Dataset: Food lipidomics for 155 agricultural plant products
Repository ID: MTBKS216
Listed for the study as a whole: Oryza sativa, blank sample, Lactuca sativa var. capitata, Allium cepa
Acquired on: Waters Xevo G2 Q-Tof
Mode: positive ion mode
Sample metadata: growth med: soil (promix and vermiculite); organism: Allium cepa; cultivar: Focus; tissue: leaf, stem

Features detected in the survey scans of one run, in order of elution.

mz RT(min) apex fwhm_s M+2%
1059.019 10.14 4.9e2 2 -
1048.898 10.14 4.4e2 1 -
129.100 10.14 2.8e2 7 -
241.199 10.14 5.8e2 3 -
392.284 10.14 4.7e2 3 -
195.118 10.14 3.6e2 1 -
783.576 10.14 3.3e2 2 -
758.564 10.14 5.1e2 3 -
169.131 10.15 3.6e2 2 -
199.169 10.15 4.8e2 1 -
977.935 10.15 2.9e2 2 -
693.449 10.15 2.6e2 2 -
171.137 10.16 5.3e2 2 -
183.149 10.16 3.1e2 1 -
872.584 10.16 7.6e2 4 -
928.863 10.16 4.8e2 1 -
1049.916 10.16 4.7e2 2 -
716.526 10.16 3.3e2 3 -
279.166 10.16 3.2e2 2 -
149.930 10.17 9.5e2 12 -
977.884 10.17 4.1e2 2 -
892.536 10.17 3.2e2 2 -
984.887 10.17 2.8e2 2 -
838.807 10.17 6.6e2 1 -
279.150 10.17 2.9e2 3 -
714.507 10.18 6.5e2 4 -
1048.901 10.18 6.3e2 3 -
878.863 10.18 2.8e2 2 -
909.871 10.18 4.4e2 3 -
792.816 10.18 3.4e2 4 -
125.105 10.18 2.7e2 3 -
908.850 10.18 4.9e2 3 -
796.787 10.18 3.5e2 2 -
338.345 10.18 2.9e2 3 -
1049.935 10.19 4.9e2 2 -
782.579 10.19 4.2e2 3 -
895.543 10.19 3.5e2 2 -
636.638 10.19 3.3e2 2 -
889.852 10.19 2.8e2 3 -
758.581 10.19 5.8e2 2 -
839.830 10.19 3.4e2 4 -
149.933 10.20 7.2e2 5 -
927.862 10.20 9.3e2 2 -
279.157 10.20 4.6e2 1 -
893.535 10.20 4.2e2 1 -
913.874 10.20 3.9e2 2 -
898.842 10.20 3.5e2 2 -
878.843 10.20 2.8e2 2 -
928.699 10.20 2.6e2 1 -
838.843 10.21 7.0e2 3 -
977.919 10.21 3.3e2 2 -
139.042 10.21 2.6e2 2 -
991.873 10.21 7.8e2 1 -
1575.420 10.21 3.5e2 1 -
190.961 10.21 6.8e2 2 -
992.857 10.21 4.4e2 4 -
976.873 10.21 4.1e2 1 -
169.132 10.21 3.8e2 2 -
913.862 10.21 3.6e2 2 -
976.893 10.22 6.1e2 3 -
912.845 10.22 2.9e2 4 -
888.835 10.22 8.8e2 1 -
279.161 10.22 4.2e2 3 -
952.855 10.23 4.7e2 3 -
975.712 10.23 4.4e2 1 -
537.434 10.23 4.3e2 4 -
620.621 10.23 3.3e2 2 -
1049.908 10.23 2.9e2 1 -
898.825 10.23 2.8e2 2 -
796.756 10.23 1.0e3 2 -
872.573 10.23 6.1e2 4 -
797.772 10.23 4.9e2 2 -
688.489 10.23 3.2e2 3 -
536.439 10.24 6.8e2 3 -
171.146 10.24 6.6e2 2 -
838.815 10.24 6.4e2 3 -
872.544 10.24 3.5e2 2 -
1576.437 10.24 5.0e2 2 -
796.789 10.24 4.8e2 3 -
536.448 10.24 4.5e2 3 -
118.087 10.24 4.2e2 1 -
1010.899 10.24 2.8e2 4 -
1574.417 10.24 2.6e2 4 -
690.518 10.25 5.4e2 2 -
169.134 10.25 3.6e2 3 -
782.573 10.25 6.2e2 2 -
892.534 10.25 6.1e2 2 -
1010.926 10.25 3.5e2 3 -
871.554 10.26 9.3e2 2 -
796.775 10.26 6.6e2 3 -
111.088 10.26 4.1e2 2 -
188.958 10.26 7.8e2 8 -
961.912 10.26 4.2e2 1 -
873.599 10.26 3.3e2 2 -
758.566 10.27 5.7e2 5 -
908.867 10.27 3.5e2 2 -
129.099 10.27 3.4e2 1 -
836.832 10.27 6.6e2 3 -
797.775 10.27 4.1e2 2 -
391.283 10.28 1.5e3 8 -
934.877 10.28 6.1e2 7 -
821.844 10.28 4.4e2 1 -
427.377 10.28 2.6e2 2 -
167.034 10.29 5.4e2 5 -
575.508 10.29 3.6e2 2 -
715.507 10.29 2.8e2 3 -
129.103 10.30 5.1e2 6 -
695.463 10.30 4.0e2 2 -
894.565 10.30 2.7e2 1 -
668.720 10.31 4.8e2 3 -
934.891 10.31 3.6e2 2 -
961.929 10.31 2.8e2 3 -
207.155 10.33 6.9e2 2 -
190.954 10.33 4.7e2 3 -
820.848 10.33 4.1e2 4 -
171.150 10.33 2.9e2 2 -
714.514 10.33 7.4e2 3 -
125.109 10.33 3.5e2 3 -
1316.419 10.33 3.4e2 3 -
149.023 10.34 1.2e3 15 -
118.085 10.34 4.1e2 1 -
171.138 10.34 2.7e2 3 -
391.291 10.34 1.1e3 2 -
872.587 10.34 9.1e2 5 -
649.710 10.34 2.8e2 3 -
392.287 10.35 4.5e2 4 -
668.709 10.35 2.6e2 3 -
922.882 10.35 4.5e2 4 -
961.890 10.36 1.3e3 4 -
111.094 10.36 3.3e2 5 -
695.477 10.36 3.2e2 2 -
894.543 10.36 3.0e2 4 -
690.503 10.36 8.1e2 2 -
961.911 10.37 1.4e3 2 -
1207.070 10.37 8.1e2 4 -
649.674 10.37 6.9e2 3 -
1315.369 10.37 3.0e2 3 -
129.098 10.37 2.7e2 2 -
690.513 10.38 6.2e2 2 -
962.899 10.38 5.8e2 4 -
707.723 10.38 3.1e2 2 -
650.664 10.38 2.9e2 2 -
1246.091 10.39 3.7e2 3 -
968.914 10.39 3.7e2 2 -
782.553 10.39 3.2e2 1 -
338.346 10.39 3.1e2 3 -
929.878 10.39 7.5e2 2 -
976.686 10.39 4.8e2 1 -
207.157 10.39 3.5e2 4 -
922.882 10.39 4.7e2 2 -
1017.723 10.39 4.3e2 3 -
695.453 10.39 4.1e2 2 -
1015.745 10.39 3.3e2 4 -
1016.732 10.39 3.0e2 3 -
894.535 10.39 2.9e2 5 -
171.132 10.39 2.6e2 2 -
149.020 10.40 9.6e2 3 -
111.089 10.40 4.0e2 1 -
241.208 10.40 2.7e2 3 -
967.875 10.40 5.9e2 3 -
756.550 10.40 2.8e2 2 -
975.713 10.41 1.5e3 2 -
170.128 10.41 1.2e3 2 -
147.931 10.41 1.2e3 9 -
978.714 10.41 8.5e2 4 -
688.493 10.41 4.0e2 2 -
758.579 10.41 8.3e2 2 -
960.889 10.41 7.3e2 2 -
892.785 10.42 4.9e2 3 -
413.267 10.43 4.5e2 2 -
986.904 10.43 4.3e2 3 -
979.719 10.43 3.5e2 3 -
891.777 10.43 3.2e2 3 -
977.713 10.44 1.1e3 5 -
690.529 10.44 4.2e2 2 -
913.867 10.44 4.3e2 3 -
536.455 10.44 4.2e2 2 -
207.160 10.44 3.7e2 2 -
960.912 10.44 7.7e2 2 -
690.498 10.44 6.7e2 3 -
914.864 10.45 6.9e2 5 -
688.464 10.45 5.4e2 1 -
392.282 10.45 3.9e2 3 -
976.707 10.45 6.4e2 4 -
782.581 10.46 4.4e2 2 -
912.856 10.46 1.1e3 5 -
962.904 10.46 3.4e2 3 -
170.131 10.47 8.6e2 3 -
758.559 10.47 5.4e2 2 -
978.684 10.47 4.6e2 2 -
894.548 10.47 4.1e2 3 -
873.576 10.47 2.6e2 1 -
613.556 10.47 2.6e2 3 -
948.913 10.47 3.1e2 2 -
171.149 10.47 2.9e2 6 -
783.579 10.47 2.9e2 1 -
824.836 10.47 1.0e3 2 -
888.871 10.47 3.7e2 2 -
922.880 10.47 3.1e2 2 -
338.348 10.47 3.0e2 2 -
